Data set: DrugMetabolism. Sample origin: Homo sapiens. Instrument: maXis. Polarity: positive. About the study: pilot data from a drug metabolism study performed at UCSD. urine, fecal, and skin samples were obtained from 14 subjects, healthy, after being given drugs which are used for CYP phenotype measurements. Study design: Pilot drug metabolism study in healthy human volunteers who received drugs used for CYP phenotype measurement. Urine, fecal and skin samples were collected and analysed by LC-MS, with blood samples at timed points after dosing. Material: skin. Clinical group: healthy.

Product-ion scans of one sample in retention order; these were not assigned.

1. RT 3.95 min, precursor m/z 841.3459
143.0674 = 1%, 195.1136 = 1%, 299.1748 = 1%, 321.1846 = 1%, 323.1651 = 1%, 339.2008 = 4%, 421.2057 = 1%, 463.2452 = 1%, 481.2172 = 1%, 601.2520 = 1%, 602.2642 = 1%, 661.2885 = 2%, 662.2870 = 1%, 680.5643 = 1%, 721.3033 = 7%, 722.3122 = 2%, 781.3254 = 16%, 782.3242 = 7%, 783.2744 = 1%, 783.3236 = 2%, 784.3478 = 1%, 837.3841 = 1%, 837.4429 = 1%, 838.4169 = 1%, 839.3259 = 1%, 839.4144 = 1%, 839.5204 = 1%, 841.3455 = 100%

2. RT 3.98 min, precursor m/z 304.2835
85.0591 = 5%, 105.0329 = 4%, 143.1049 = 5%, 145.0990 = 4%, 157.0984 = 5%, 157.1187 = 5%, 172.1194 = 6%, 176.0826 = 8%, 177.1229 = 4%, 204.1087 = 6%, 204.1324 = 5%, 209.0439 = 5%, 215.1355 = 4%, 237.0810 = 5%, 242.2442 = 7%, 247.1693 = 4%, 251.2328 = 4%, 252.1263 = 4%, 268.2675 = 26%, 269.1412 = 4%, 271.0677 = 4%, 285.2462 = 5%, 286.1943 = 4%, 286.2740 = 33%, 290.0883 = 4%, 291.1052 = 5%, 292.1059 = 4%, 304.2880 = 100%

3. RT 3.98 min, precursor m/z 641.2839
149.0552 = 9%, 213.1087 = 10%, 227.0585 = 17%, 227.1254 = 17%, 263.0775 = 12%, 267.1222 = 14%, 295.2275 = 9%, 297.1470 = 9%, 301.1662 = 9%, 323.1936 = 11%, 324.1165 = 9%, 325.1502 = 8%, 351.1791 = 9%, 365.0975 = 11%, 369.0374 = 9%, 383.2113 = 9%, 435.2279 = 12%, 453.1726 = 15%, 453.2121 = 15%, 454.1813 = 20%, 469.2421 = 9%, 471.1714 = 10%, 498.2652 = 11%, 623.2628 = 9%, 624.3459 = 10%, 627.3726 = 14%, 639.3233 = 36%, 641.2904 = 100%

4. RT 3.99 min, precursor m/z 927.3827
173.0898 = 1%, 275.1623 = 1%, 305.1902 = 1%, 365.2050 = 1%, 409.2507 = 1%, 425.2359 = 2%, 426.2406 = 1%, 437.1988 = 1%, 447.2074 = 1%, 501.2715 = 1%, 507.2365 = 1%, 567.2573 = 1%, 627.2734 = 2%, 687.3015 = 2%, 747.2646 = 1%, 747.3224 = 2%, 758.0850 = 1%, 806.2928 = 1%, 807.3431 = 8%, 808.3424 = 1%, 867.3621 = 16%, 868.3738 = 4%, 869.3732 = 2%, 870.3861 = 2%, 923.4382 = 1%, 924.5267 = 1%, 925.5065 = 1%, 927.3830 = 100%

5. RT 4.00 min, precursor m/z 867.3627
121.0591 = 2%, 173.0957 = 2%, 219.1189 = 2%, 231.1397 = 2%, 245.1730 = 2%, 299.0868 = 2%, 299.1594 = 2%, 365.2024 = 3%, 387.1850 = 2%, 415.2025 = 2%, 425.2289 = 3%, 451.3183 = 2%, 507.2393 = 2%, 567.2668 = 2%, 632.3666 = 2%, 654.6799 = 2%, 688.2955 = 2%, 691.2020 = 2%, 713.7537 = 2%, 731.4415 = 2%, 747.3210 = 7%, 807.3430 = 19%, 808.3416 = 6%, 863.4629 = 2%, 863.5517 = 2%, 865.4630 = 3%, 865.5602 = 2%, 867.3609 = 100%

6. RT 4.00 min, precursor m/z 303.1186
81.0640 = 4%, 83.0743 = 3%, 133.0637 = 4%, 135.0801 = 3%, 150.0520 = 3%, 159.1032 = 4%, 161.0935 = 3%, 175.1431 = 4%, 199.0952 = 5%, 202.0910 = 3%, 206.1220 = 3%, 209.1861 = 3%, 220.0780 = 4%, 223.1439 = 3%, 238.2547 = 3%, 260.1434 = 5%, 263.1108 = 4%, 265.1677 = 3%, 265.2146 = 5%, 267.1941 = 3%, 268.2682 = 5%, 271.1723 = 4%, 285.1045 = 3%, 286.2671 = 10%, 293.1953 = 6%, 301.1277 = 4%, 301.2141 = 5%, 303.1201 = 100%

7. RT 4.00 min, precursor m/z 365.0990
81.0643 = 10%, 99.0752 = 13%, 100.1075 = 10%, 133.0728 = 9%, 133.0939 = 9%, 140.1459 = 12%, 152.9898 = 17%, 158.9898 = 14%, 160.9776 = 11%, 162.9796 = 11%, 163.0714 = 11%, 178.0854 = 9%, 180.9873 = 100%, 192.0780 = 12%, 198.9944 = 11%, 209.0513 = 10%, 219.1339 = 10%, 237.0667 = 22%, 241.1385 = 16%, 241.1926 = 9%, 242.1455 = 9%, 243.1069 = 12%, 255.0626 = 28%, 265.1340 = 13%, 345.1739 = 19%, 348.2649 = 10%, 363.1202 = 13%, 363.2157 = 57%

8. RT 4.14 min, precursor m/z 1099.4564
217.1001 = 1%, 299.1774 = 1%, 357.2224 = 1%, 435.2794 = 1%, 477.2676 = 1%, 478.2736 = 1%, 537.2839 = 1%, 598.3101 = 1%, 717.4188 = 1%, 740.3401 = 1%, 783.4532 = 1%, 799.3525 = 1%, 833.4633 = 1%, 859.3798 = 1%, 892.9553 = 1%, 919.3656 = 1%, 920.3823 = 1%, 979.4095 = 2%, 980.4270 = 2%, 998.5682 = 1%, 1039.4331 = 5%, 1040.4436 = 4%, 1041.4574 = 1%, 1042.4498 = 1%, 1095.4406 = 1%, 1095.5042 = 2%, 1096.5077 = 1%, 1099.4559 = 100%

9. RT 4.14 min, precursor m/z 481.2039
99.0708 = 6%, 109.0577 = 7%, 125.0553 = 10%, 141.0585 = 6%, 159.0414 = 10%, 165.0859 = 7%, 189.1275 = 10%, 241.1096 = 10%, 245.0673 = 7%, 249.1454 = 7%, 265.1906 = 7%, 291.1968 = 10%, 295.2330 = 9%, 306.2781 = 9%, 323.2151 = 7%, 326.1093 = 28%, 326.1495 = 9%, 334.0918 = 12%, 345.1971 = 7%, 413.0945 = 8%, 422.1908 = 16%, 425.3211 = 9%, 447.2846 = 10%, 459.1194 = 7%, 461.2899 = 12%, 461.3268 = 13%, 479.2975 = 20%, 481.2058 = 100%

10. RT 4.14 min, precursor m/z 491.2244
149.0559 = 8%, 334.0953 = 100%, 335.0993 = 12%, 371.0786 = 3%, 389.0914 = 2%, 475.1039 = 7%, 491.2258 = 6%

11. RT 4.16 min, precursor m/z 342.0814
105.0282 = 100%, 106.0302 = 11%, 149.0558 = 94%, 150.0588 = 6%, 163.0741 = 12%, 182.9734 = 3%, 194.9734 = 4%, 196.9511 = 4%, 200.9764 = 3%, 212.9835 = 4%, 220.9887 = 11%, 238.9980 = 15%, 240.0019 = 5%, 240.2316 = 5%, 257.0080 = 4%, 265.0134 = 22%, 266.0154 = 4%, 267.0132 = 5%, 280.2564 = 4%, 281.0301 = 12%, 283.0245 = 81%, 284.0246 = 13%, 285.0241 = 5%, 287.0258 = 3%, 317.0081 = 3%, 325.2349 = 3%, 340.1116 = 9%, 342.0844 = 18%

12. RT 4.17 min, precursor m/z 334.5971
105.0282 = 21%, 149.0557 = 100%, 150.0591 = 33%, 151.0570 = 3%, 160.9867 = 4%, 178.9990 = 6%, 197.0079 = 6%, 215.0222 = 4%, 267.0531 = 8%, 273.0716 = 3%, 285.0625 = 7%

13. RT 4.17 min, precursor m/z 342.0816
105.0275 = 87%, 106.0303 = 7%, 121.0911 = 3%, 139.1074 = 3%, 149.0554 = 100%, 150.0588 = 8%, 163.0720 = 19%, 164.0700 = 3%, 169.0119 = 2%, 182.9723 = 10%, 194.9698 = 4%, 210.9989 = 3%, 212.9867 = 7%, 220.9887 = 3%, 238.9981 = 17%, 265.0132 = 28%, 266.0186 = 8%, 267.0160 = 5%, 281.0359 = 6%, 282.9399 = 3%, 283.0253 = 100%, 284.0227 = 12%, 285.0271 = 9%, 305.2446 = 2%, 305.2854 = 2%, 325.2765 = 3%, 340.1126 = 4%, 342.0782 = 18%

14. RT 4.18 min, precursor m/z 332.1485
105.0282 = 7%, 149.0560 = 100%, 150.0603 = 12%, 178.9974 = 2%

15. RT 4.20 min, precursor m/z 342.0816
81.0281 = 4%, 105.0270 = 92%, 106.0300 = 4%, 119.0622 = 4%, 125.0156 = 4%, 149.0559 = 100%, 150.0615 = 10%, 163.0724 = 51%, 164.0790 = 6%, 165.0886 = 4%, 225.0163 = 5%, 238.9964 = 14%, 240.2362 = 6%, 241.1458 = 4%, 241.2266 = 4%, 253.2155 = 7%, 265.0138 = 23%, 267.0074 = 5%, 281.0241 = 15%, 283.0251 = 69%, 284.0318 = 5%, 285.0207 = 9%, 307.1856 = 5%, 322.2451 = 4%, 338.0770 = 4%, 340.1115 = 11%, 340.2446 = 4%, 342.0864 = 12%

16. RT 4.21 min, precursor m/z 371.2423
106.0391 = 7%, 123.1122 = 6%, 125.0940 = 23%, 127.1086 = 16%, 129.0615 = 6%, 130.0456 = 14%, 135.0754 = 8%, 138.0944 = 7%, 147.0691 = 11%, 149.0554 = 27%, 157.1312 = 6%, 159.0698 = 15%, 171.0953 = 18%, 173.0473 = 6%, 173.1314 = 8%, 175.1497 = 6%, 183.1303 = 6%, 189.1059 = 6%, 256.1058 = 8%, 268.2659 = 30%, 274.1234 = 6%, 285.0964 = 6%, 349.0120 = 8%, 352.2440 = 9%, 356.2683 = 7%, 369.1785 = 7%, 369.2701 = 10%, 371.2420 = 100%

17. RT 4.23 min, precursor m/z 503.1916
105.0273 = 9%, 149.0563 = 100%, 150.0566 = 11%, 163.0736 = 3%, 193.0832 = 25%, 261.1096 = 2%, 293.1024 = 9%, 337.1285 = 11%, 338.1350 = 3%, 501.2914 = 7%, 501.3117 = 7%

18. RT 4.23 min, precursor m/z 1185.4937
167.0831 = 1%, 355.2123 = 1%, 383.2359 = 1%, 503.2923 = 1%, 825.3599 = 1%, 885.3930 = 2%, 886.3890 = 1%, 945.4196 = 2%, 946.4072 = 1%, 1005.4366 = 2%, 1006.4485 = 1%, 1044.5240 = 1%, 1065.4545 = 4%, 1066.4628 = 1%, 1125.4742 = 7%, 1126.4712 = 3%, 1127.4856 = 1%, 1159.6414 = 1%, 1181.5297 = 1%, 1181.6276 = 1%, 1185.4940 = 100%

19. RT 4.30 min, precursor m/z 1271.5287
153.0874 = 1%, 231.1389 = 1%, 271.1497 = 1%, 530.2995 = 1%, 536.1910 = 1%, 773.4395 = 1%, 829.4030 = 1%, 830.8445 = 1%, 855.4158 = 1%, 971.4142 = 1%, 972.4180 = 1%, 986.8875 = 1%, 1031.4109 = 1%, 1091.4584 = 2%, 1092.4619 = 1%, 1151.4884 = 4%, 1152.4830 = 2%, 1153.5068 = 1%, 1211.4930 = 5%, 1211.7764 = 1%, 1212.5017 = 2%, 1213.5040 = 1%, 1215.5278 = 1%, 1247.4255 = 1%, 1267.5752 = 1%, 1268.6073 = 1%, 1269.5337 = 1%, 1271.5292 = 100%

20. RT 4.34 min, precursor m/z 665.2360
133.0832 = 3%, 251.1626 = 2%, 309.2757 = 2%, 337.1021 = 56%, 338.1073 = 11%, 351.1187 = 100%, 352.1230 = 14%, 355.1492 = 8%, 356.1519 = 3%, 357.1478 = 2%, 371.2101 = 3%, 649.3583 = 2%, 661.4064 = 3%, 663.2563 = 3%, 663.3356 = 4%, 663.3738 = 3%, 663.4196 = 5%

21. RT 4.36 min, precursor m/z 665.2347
133.0792 = 4%, 143.1022 = 3%, 163.0704 = 4%, 210.1158 = 5%, 227.2079 = 3%, 277.2179 = 5%, 335.1202 = 3%, 337.1057 = 100%, 338.1114 = 17%, 338.1904 = 7%, 339.1106 = 5%, 351.1198 = 94%, 352.1202 = 31%, 353.1268 = 6%, 355.1534 = 19%, 356.1548 = 6%, 368.1864 = 5%, 371.2063 = 4%, 453.2477 = 4%, 566.2845 = 4%, 627.4184 = 3%, 629.4373 = 4%, 661.8940 = 5%, 662.2907 = 4%, 662.3809 = 4%, 663.2545 = 8%, 663.3477 = 6%, 663.4296 = 33%

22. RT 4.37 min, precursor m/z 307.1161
77.0322 = 6%, 111.1142 = 8%, 129.0707 = 7%, 131.0838 = 6%, 135.0726 = 7%, 147.1148 = 8%, 148.0592 = 9%, 150.0643 = 7%, 153.0885 = 26%, 162.1110 = 7%, 165.0879 = 28%, 171.0969 = 7%, 179.1042 = 12%, 181.1240 = 9%, 189.1602 = 6%, 191.1051 = 7%, 193.1168 = 10%, 220.1544 = 6%, 227.1198 = 7%, 239.1098 = 6%, 256.0717 = 6%, 261.2291 = 6%, 263.1799 = 9%, 274.1328 = 10%, 288.1908 = 10%, 291.1950 = 100%, 291.2467 = 6%, 305.1679 = 17%

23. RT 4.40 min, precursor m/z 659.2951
133.0821 = 4%, 135.0747 = 2%, 199.1232 = 3%, 206.7751 = 2%, 221.1385 = 3%, 239.1573 = 2%, 259.1508 = 3%, 276.1516 = 3%, 311.2072 = 2%, 335.1790 = 4%, 337.1073 = 21%, 338.1073 = 6%, 345.1794 = 100%, 346.1841 = 19%, 347.1777 = 3%, 353.2215 = 3%, 363.8911 = 3%, 391.2489 = 3%, 397.1971 = 3%, 473.2769 = 3%, 639.3464 = 4%, 639.3979 = 3%, 641.4514 = 3%, 656.3606 = 6%, 657.3027 = 3%, 657.3389 = 4%, 657.4072 = 6%, 657.7160 = 6%

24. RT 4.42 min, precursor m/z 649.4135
131.0663 = 3%, 133.0894 = 3%, 165.0835 = 2%, 209.1171 = 3%, 265.1657 = 2%, 309.2754 = 3%, 335.2265 = 2%, 337.1040 = 80%, 337.2274 = 2%, 338.1067 = 14%, 345.1745 = 3%, 365.1381 = 3%, 617.7396 = 2%, 646.3552 = 4%, 646.3908 = 3%, 646.7189 = 7%, 647.0551 = 7%, 647.3364 = 11%, 647.3840 = 6%, 647.8807 = 2%, 649.4123 = 100%

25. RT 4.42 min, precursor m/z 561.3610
97.0943 = 1%, 125.0285 = 1%, 125.0504 = 1%, 133.0880 = 1%, 155.0956 = 1%, 193.1154 = 1%, 204.0665 = 1%, 227.1255 = 1%, 249.1386 = 1%, 261.1057 = 1%, 321.2021 = 1%, 345.2012 = 1%, 346.2014 = 1%, 359.2310 = 1%, 363.2224 = 1%, 396.3010 = 1%, 419.2428 = 1%, 421.2581 = 1%, 462.2753 = 1%, 506.3363 = 1%, 541.3929 = 1%, 542.3330 = 1%, 543.6616 = 1%, 545.3557 = 1%, 550.2963 = 1%, 558.3542 = 1%, 559.3189 = 8%, 561.3609 = 100%

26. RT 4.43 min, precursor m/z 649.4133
133.0767 = 1%, 188.0982 = 1%, 221.1333 = 1%, 254.1437 = 1%, 309.2772 = 3%, 333.1983 = 2%, 335.1843 = 1%, 335.2116 = 2%, 337.1049 = 54%, 337.2381 = 5%, 338.1052 = 11%, 347.1589 = 1%, 381.1974 = 1%, 646.4035 = 2%, 646.7249 = 5%, 647.0565 = 5%, 647.3416 = 8%, 647.3962 = 7%, 647.8786 = 1%, 649.4143 = 100%

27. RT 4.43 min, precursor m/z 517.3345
133.0799 = 2%, 137.1343 = 1%, 149.0509 = 1%, 155.0983 = 1%, 169.0533 = 1%, 195.0937 = 1%, 233.0823 = 2%, 247.1703 = 1%, 261.1112 = 2%, 275.1987 = 1%, 296.1980 = 1%, 307.1938 = 1%, 319.2208 = 1%, 343.1584 = 1%, 357.1268 = 1%, 358.1051 = 1%, 399.2283 = 1%, 419.2116 = 1%, 425.3007 = 1%, 461.2846 = 2%, 473.3273 = 1%, 481.2493 = 1%, 502.3390 = 1%, 514.2890 = 2%, 514.3657 = 2%, 515.2935 = 6%, 515.3687 = 6%, 517.3354 = 100%

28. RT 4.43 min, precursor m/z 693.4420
89.0593 = 3%, 133.0826 = 5%, 143.1229 = 1%, 155.0943 = 1%, 177.1055 = 1%, 209.1243 = 1%, 308.1670 = 2%, 309.2753 = 10%, 310.2852 = 4%, 365.1346 = 2%, 379.2454 = 3%, 393.2463 = 1%, 399.2248 = 1%, 425.2180 = 1%, 505.3561 = 1%, 542.3124 = 1%, 657.3560 = 2%, 675.4398 = 2%, 689.9105 = 1%, 690.4133 = 1%, 690.4838 = 1%, 690.7486 = 17%, 691.0831 = 30%, 691.2186 = 2%, 691.4110 = 17%, 691.4844 = 3%, 691.7527 = 10%, 693.4404 = 100%

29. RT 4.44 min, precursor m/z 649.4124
89.0544 = 4%, 133.0844 = 3%, 145.0786 = 1%, 155.0968 = 2%, 177.1119 = 3%, 221.1383 = 2%, 309.2789 = 15%, 310.2798 = 3%, 327.2980 = 1%, 337.1030 = 46%, 337.1982 = 1%, 337.2391 = 2%, 338.1065 = 8%, 481.2681 = 1%, 593.3820 = 1%, 613.3506 = 1%, 616.3655 = 1%, 646.3900 = 2%, 646.4404 = 1%, 646.7212 = 17%, 646.8468 = 1%, 647.0579 = 22%, 647.3326 = 3%, 647.3906 = 16%, 647.7265 = 4%, 649.4140 = 100%

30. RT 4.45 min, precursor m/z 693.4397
87.0398 = 1%, 89.0533 = 4%, 133.0821 = 4%, 166.0863 = 2%, 177.1085 = 2%, 188.1010 = 1%, 199.1228 = 1%, 201.1227 = 1%, 209.1188 = 1%, 258.1580 = 1%, 309.2784 = 16%, 310.2849 = 3%, 377.2347 = 2%, 379.2444 = 1%, 438.2414 = 1%, 657.3662 = 1%, 660.3840 = 4%, 660.9060 = 1%, 673.7642 = 1%, 689.7410 = 2%, 690.0606 = 1%, 690.4287 = 2%, 690.7448 = 26%, 690.9295 = 1%, 691.0828 = 44%, 691.4142 = 25%, 691.7501 = 9%, 693.4394 = 100%

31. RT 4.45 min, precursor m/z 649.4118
89.0533 = 3%, 133.0804 = 4%, 177.1086 = 3%, 265.1604 = 1%, 265.2658 = 1%, 281.1673 = 1%, 309.2785 = 11%, 310.2809 = 2%, 311.1873 = 1%, 337.1035 = 25%, 337.2011 = 1%, 338.1082 = 5%, 449.2406 = 1%, 481.2561 = 1%, 569.3125 = 1%, 593.3632 = 1%, 613.3356 = 1%, 616.3600 = 1%, 629.4385 = 1%, 646.3730 = 1%, 646.4329 = 1%, 646.7219 = 15%, 647.0569 = 23%, 647.2991 = 1%, 647.3358 = 2%, 647.3919 = 17%, 647.7268 = 7%, 649.4128 = 100%

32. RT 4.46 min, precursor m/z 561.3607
133.0785 = 1%, 135.0819 = 1%, 153.0928 = 1%, 193.1171 = 1%, 199.1237 = 1%, 227.1298 = 1%, 249.1490 = 1%, 309.2780 = 2%, 345.2023 = 3%, 346.2076 = 2%, 347.2159 = 1%, 361.1964 = 1%, 387.2190 = 1%, 419.2431 = 1%, 421.2536 = 1%, 461.2519 = 1%, 503.2877 = 1%, 505.3128 = 2%, 525.4003 = 1%, 528.3079 = 1%, 528.8152 = 1%, 541.3614 = 1%, 558.6661 = 3%, 559.0082 = 1%, 559.3276 = 4%, 559.3998 = 2%, 559.6486 = 1%, 561.3605 = 100%

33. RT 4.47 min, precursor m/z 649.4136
89.0518 = 1%, 133.0801 = 1%, 145.0818 = 1%, 166.0855 = 1%, 177.1112 = 1%, 199.1208 = 1%, 227.1996 = 1%, 305.2109 = 1%, 309.2772 = 4%, 310.2863 = 1%, 337.1081 = 2%, 338.1068 = 1%, 365.1328 = 3%, 449.2493 = 1%, 593.3629 = 1%, 616.3613 = 1%, 616.8708 = 1%, 626.8838 = 1%, 646.7224 = 5%, 647.0573 = 6%, 647.3930 = 5%, 647.7266 = 1%, 649.4136 = 100%

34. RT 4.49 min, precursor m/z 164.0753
105.0282 = 100%, 106.0314 = 8%, 164.0759 = 28%

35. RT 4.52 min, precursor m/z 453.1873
93.0642 = 2%, 97.0945 = 2%, 113.0937 = 1%, 145.1142 = 2%, 155.0680 = 2%, 163.1106 = 3%, 179.1047 = 3%, 185.1170 = 1%, 199.1484 = 1%, 208.1249 = 2%, 217.1038 = 2%, 227.1999 = 2%, 229.1233 = 1%, 237.1847 = 1%, 260.1534 = 2%, 277.2567 = 2%, 289.6824 = 2%, 297.1575 = 1%, 314.1994 = 1%, 322.1225 = 1%, 331.1486 = 2%, 333.2591 = 2%, 373.2044 = 4%, 380.1987 = 2%, 410.1413 = 2%, 451.1801 = 2%, 451.2371 = 2%, 453.1872 = 100%

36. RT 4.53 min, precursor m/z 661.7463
80.0479 = 14%, 87.0384 = 20%, 89.0537 = 66%, 102.0616 = 22%, 121.0576 = 11%, 124.0757 = 24%, 133.0813 = 92%, 144.0738 = 16%, 146.0888 = 12%, 155.0955 = 12%, 166.0870 = 23%, 177.1091 = 65%, 188.0988 = 16%, 190.1170 = 16%, 199.1236 = 20%, 210.1138 = 14%, 221.1373 = 38%, 232.1308 = 16%, 243.1483 = 13%, 247.2026 = 13%, 265.1634 = 12%, 291.2315 = 23%, 333.2114 = 12%, 365.1350 = 100%, 407.2041 = 12%, 451.2260 = 12%, 495.2621 = 15%, 659.3858 = 12%

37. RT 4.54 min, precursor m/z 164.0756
105.0281 = 100%, 106.0317 = 12%, 164.0749 = 28%

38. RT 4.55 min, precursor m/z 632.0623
85.0932 = 20%, 87.0397 = 23%, 89.0536 = 75%, 102.0630 = 11%, 117.0858 = 11%, 121.0604 = 17%, 124.0769 = 39%, 131.0665 = 10%, 133.0813 = 100%, 146.0884 = 31%, 155.0969 = 25%, 165.0871 = 24%, 166.0868 = 22%, 168.1023 = 14%, 175.0929 = 10%, 177.1096 = 100%, 188.0997 = 14%, 190.1183 = 18%, 199.1215 = 32%, 210.1146 = 12%, 221.1355 = 28%, 243.1505 = 20%, 247.2055 = 11%, 265.1630 = 16%, 291.2295 = 29%, 311.1989 = 15%, 451.2295 = 12%, 630.3580 = 11%

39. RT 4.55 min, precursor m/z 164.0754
105.0282 = 100%, 106.0310 = 9%, 164.0750 = 37%

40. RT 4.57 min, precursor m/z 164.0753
105.0281 = 100%, 106.0319 = 9%, 164.0756 = 38%

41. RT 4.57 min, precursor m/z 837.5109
87.0379 = 2%, 89.0534 = 4%, 117.0857 = 1%, 133.0822 = 8%, 155.0969 = 1%, 166.0866 = 1%, 175.0919 = 1%, 177.1091 = 6%, 188.1017 = 1%, 199.1234 = 2%, 221.1369 = 4%, 232.1280 = 1%, 243.1506 = 1%, 247.2039 = 3%, 265.1652 = 1%, 287.1759 = 1%, 291.2321 = 4%, 292.2342 = 2%, 309.1892 = 1%, 335.2548 = 1%, 495.2624 = 1%, 804.4939 = 2%, 804.9991 = 2%, 805.5026 = 1%, 834.4937 = 4%, 835.0194 = 13%, 835.5240 = 13%, 837.5002 = 100%

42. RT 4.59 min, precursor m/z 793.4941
87.0380 = 16%, 89.0538 = 45%, 117.0867 = 13%, 124.0761 = 15%, 131.0665 = 18%, 133.0816 = 95%, 155.0950 = 25%, 165.0863 = 12%, 166.0863 = 11%, 175.0935 = 23%, 177.1084 = 59%, 199.1236 = 26%, 219.1203 = 11%, 221.1355 = 43%, 243.1488 = 18%, 247.2035 = 30%, 265.1628 = 24%, 291.2316 = 48%, 292.2346 = 14%, 309.1926 = 13%, 335.2604 = 17%, 451.2293 = 9%, 760.4657 = 9%, 760.9679 = 14%, 782.9864 = 9%, 790.4666 = 57%, 790.9894 = 87%, 791.4943 = 100%

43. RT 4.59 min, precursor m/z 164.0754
105.0280 = 100%, 106.0316 = 9%, 164.0747 = 29%

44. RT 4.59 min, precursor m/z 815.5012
87.0378 = 11%, 89.0540 = 33%, 117.0860 = 8%, 121.0592 = 8%, 131.0672 = 9%, 133.0818 = 76%, 155.0955 = 15%, 165.0915 = 7%, 175.0926 = 15%, 177.1085 = 52%, 188.1000 = 10%, 199.1239 = 11%, 221.1363 = 27%, 227.1993 = 20%, 243.1491 = 13%, 247.2040 = 18%, 265.1633 = 13%, 291.2309 = 33%, 292.2318 = 8%, 309.1932 = 11%, 335.2595 = 9%, 451.2336 = 8%, 782.4734 = 20%, 782.9881 = 13%, 783.4830 = 7%, 812.4818 = 34%, 813.0092 = 90%, 813.5081 = 100%

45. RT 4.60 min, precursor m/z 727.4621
87.0381 = 19%, 89.0535 = 50%, 102.0618 = 10%, 121.0601 = 11%, 124.0765 = 14%, 131.0651 = 14%, 133.0818 = 100%, 146.0896 = 12%, 155.0953 = 27%, 165.0885 = 15%, 175.0932 = 16%, 177.1097 = 93%, 199.1240 = 42%, 221.1368 = 68%, 243.1502 = 45%, 247.2038 = 24%, 265.1635 = 38%, 273.2200 = 10%, 287.1772 = 14%, 291.2315 = 43%, 292.2354 = 10%, 309.1911 = 11%, 335.2562 = 14%, 664.3981 = 10%, 724.4253 = 30%, 724.9532 = 52%, 725.4571 = 45%, 725.9562 = 25%

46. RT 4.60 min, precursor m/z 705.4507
89.0536 = 3%, 133.0817 = 5%, 177.1092 = 5%, 221.1371 = 3%, 243.1498 = 2%, 291.2305 = 3%, 365.1359 = 100%, 366.1392 = 20%, 702.4114 = 2%, 702.9352 = 2%

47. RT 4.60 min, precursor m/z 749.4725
87.0376 = 19%, 89.0539 = 50%, 117.0878 = 9%, 121.0590 = 8%, 124.0763 = 11%, 131.0660 = 11%, 133.0815 = 100%, 134.0840 = 10%, 144.0735 = 9%, 155.0962 = 17%, 165.0874 = 10%, 175.0919 = 9%, 177.1089 = 81%, 199.1222 = 24%, 209.1136 = 8%, 210.1166 = 9%, 221.1364 = 49%, 243.1502 = 28%, 247.2045 = 25%, 265.1631 = 25%, 291.2321 = 38%, 292.2359 = 10%, 309.1898 = 14%, 335.2559 = 11%, 451.2305 = 8%, 746.4409 = 41%, 746.9637 = 73%, 747.4652 = 61%

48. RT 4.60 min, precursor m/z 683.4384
85.0941 = 9%, 87.0380 = 24%, 89.0537 = 56%, 121.0597 = 17%, 124.0760 = 15%, 127.1423 = 10%, 131.0654 = 10%, 133.0815 = 100%, 146.0904 = 11%, 155.0954 = 23%, 165.0878 = 14%, 168.1037 = 12%, 175.0931 = 13%, 177.1094 = 79%, 199.1238 = 36%, 221.1367 = 55%, 243.1502 = 23%, 247.2040 = 23%, 248.2064 = 8%, 265.1630 = 26%, 287.1783 = 8%, 291.2307 = 41%, 292.2367 = 13%, 309.1910 = 9%, 335.2554 = 10%, 680.4019 = 20%, 680.9128 = 17%, 681.4302 = 21%

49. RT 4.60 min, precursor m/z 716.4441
85.0945 = 15%, 87.0371 = 14%, 89.0536 = 61%, 133.0815 = 100%, 144.0731 = 24%, 166.0868 = 39%, 175.0923 = 16%, 177.1090 = 65%, 188.1000 = 33%, 210.1156 = 31%, 221.1352 = 23%, 232.1259 = 32%, 247.2042 = 33%, 254.1423 = 34%, 276.1544 = 19%, 289.1883 = 14%, 291.2305 = 44%, 298.1696 = 16%, 311.2005 = 34%, 333.2155 = 21%, 335.2579 = 14%, 355.2310 = 17%, 407.2032 = 22%, 451.2290 = 30%, 495.2596 = 18%, 713.4090 = 20%, 713.9096 = 16%, 716.4429 = 54%

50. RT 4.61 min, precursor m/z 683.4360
85.0949 = 12%, 87.0375 = 16%, 89.0536 = 54%, 102.0624 = 9%, 121.0605 = 10%, 124.0757 = 14%, 131.0664 = 14%, 133.0818 = 100%, 134.0851 = 9%, 146.0897 = 10%, 155.0955 = 34%, 165.0885 = 17%, 175.0936 = 14%, 177.1093 = 92%, 199.1230 = 44%, 209.1161 = 9%, 221.1367 = 64%, 243.1500 = 39%, 247.2045 = 22%, 265.1638 = 33%, 287.1774 = 13%, 291.2310 = 41%, 309.1895 = 10%, 335.2566 = 10%, 680.4022 = 29%, 680.9297 = 53%, 681.4297 = 38%, 681.9301 = 19%

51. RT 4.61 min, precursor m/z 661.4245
85.0955 = 9%, 87.0384 = 15%, 89.0536 = 59%, 102.0614 = 9%, 121.0599 = 21%, 124.0752 = 12%, 127.1435 = 10%, 131.0659 = 10%, 133.0816 = 100%, 146.0907 = 15%, 147.0771 = 8%, 155.0964 = 25%, 165.0877 = 19%, 175.0935 = 12%, 177.1092 = 71%, 199.1229 = 35%, 221.1366 = 46%, 243.1497 = 30%, 247.2044 = 30%, 265.1632 = 25%, 291.2309 = 47%, 292.2336 = 9%, 309.1928 = 8%, 365.1350 = 17%, 658.3863 = 19%, 658.9046 = 21%, 659.4082 = 24%, 659.9170 = 8%
